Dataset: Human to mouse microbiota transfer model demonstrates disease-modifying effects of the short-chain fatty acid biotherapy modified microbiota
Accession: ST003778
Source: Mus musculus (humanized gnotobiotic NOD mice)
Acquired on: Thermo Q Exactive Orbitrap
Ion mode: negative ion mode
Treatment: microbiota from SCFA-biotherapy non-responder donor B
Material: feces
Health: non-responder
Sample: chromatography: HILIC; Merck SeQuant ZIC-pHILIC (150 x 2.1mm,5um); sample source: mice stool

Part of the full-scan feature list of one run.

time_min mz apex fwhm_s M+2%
14.83 153.0555 4.4e5 21 -
14.83 271.0575 3.7e5 18 -
14.84 232.0459 1.4e6 16 -
14.84 146.0363 9.3e5 12 -
14.84 222.0440 9.1e5 20 -
14.84 325.0346 8.9e5 18 -
14.84 300.0842 8.4e5 19 -
14.84 257.1252 3.4e5 18 -
14.84 379.1352 3.4e5 19 -
14.84 251.0558 2.5e5 20 -
14.86 416.1188 5.4e5 26 -
14.86 487.1718 4.0e5 23 -
14.86 169.0309 3.3e5 14 -
14.86 362.1083 2.7e5 52 -
14.86 346.1126 2.6e5 16 -
14.86 312.1199 2.5e5 15 -
14.87 286.0599 2.1e6 75 -
14.87 147.0431 5.0e5 14 -
14.87 260.0890 3.8e5 22 -
14.87 300.0485 3.8e5 11 -
14.87 186.0262 2.7e5 19 -
14.89 152.0595 2.2e6 17 -
14.89 102.0558 1.7e6 22 -
14.89 202.0032 9.9e5 17 -
14.89 315.0817 9.8e5 13 -
14.89 301.0534 9.2e5 19 -
14.89 290.0701 6.1e5 22 -
14.89 348.0912 4.2e5 34 -
14.89 181.0139 4.2e5 23 -
14.90 306.0493 2.0e6 15 -
14.90 335.1457 1.0e6 17 -
14.90 184.0015 5.7e5 15 -
14.90 297.1452 5.2e5 13 -
14.90 208.0201 4.6e5 21 -
14.90 288.0821 4.3e5 25 -
14.90 228.0512 3.7e5 35 -
14.90 261.0610 3.3e5 14 -
14.90 345.0490 2.7e5 16 -
14.90 155.0349 2.3e5 85 -
14.92 224.0674 1.5e6 18 -
14.92 415.1802 7.3e5 22 -
14.92 246.0613 5.7e5 93 -
14.92 185.0566 5.4e5 17 -
14.92 526.1008 3.8e5 15 -
14.92 319.0658 2.8e5 39 -
14.92 436.1560 2.5e5 65 -
14.92 430.1929 2.5e5 40 -
14.92 418.1912 2.4e5 13 -
14.93 308.0985 2.3e6 21 -
14.93 303.0715 1.8e6 21 -
14.93 340.1252 1.5e6 26 -
14.93 273.0611 1.2e6 75 -
14.93 146.0649 1.1e6 23 -
14.93 445.1572 5.7e5 24 -
14.93 241.0022 5.6e5 16 -
14.93 329.1349 4.0e5 9 -
14.93 389.1673 3.4e5 25 -
14.93 204.0876 3.2e5 17 -
14.93 330.0967 3.0e5 17 -
14.93 488.1613 2.8e5 21 -
14.93 270.0732 2.5e5 29 -
14.93 280.0485 2.4e5 30 -
14.95 150.0228 1.3e6 20 -
14.95 280.0923 5.4e5 22 -
14.95 305.1065 4.8e5 22 -
14.95 137.0243 2.9e5 26 -
14.96 280.1044 6.0e5 16 -
14.96 355.1503 5.0e5 13 -
14.96 126.0559 4.3e5 26 -
14.96 287.1723 2.5e5 18 -
14.96 320.0979 2.4e5 27 -
14.96 371.1568 2.4e5 39 -
14.98 187.0440 7.2e5 20 -
14.98 391.1716 6.7e5 21 -
14.98 290.0875 6.3e5 34 -
14.98 430.2297 3.8e5 25 -
14.98 240.0766 3.2e5 15 -
14.98 304.0755 2.9e5 12 -
14.98 382.1337 2.6e5 16 -
14.98 256.0937 2.5e5 20 -
14.99 297.0826 9.0e5 32 -
14.99 173.0928 6.6e5 14 -
14.99 219.0509 5.0e5 41 -
14.99 248.0231 3.2e5 16 -
14.99 94.0295 2.8e5 18 -
14.99 235.0457 2.6e5 36 -
15.01 451.1927 7.3e5 47 -
15.01 293.1232 6.2e5 13 -
15.01 306.1196 5.9e5 30 -
15.01 188.0675 4.2e5 13 -
15.01 456.2495 2.8e5 43 -
15.01 254.0335 2.3e5 18 -
15.02 89.0242 1.7e6 9 -
15.02 313.1138 7.5e5 16 -
15.02 298.1040 2.7e5 10 -
15.02 296.1613 2.4e5 16 -
15.04 127.0512 6.5e5 13 -
15.04 188.1037 6.5e5 14 -
15.04 263.0599 6.3e5 24 -
15.04 144.0777 5.5e5 13 -
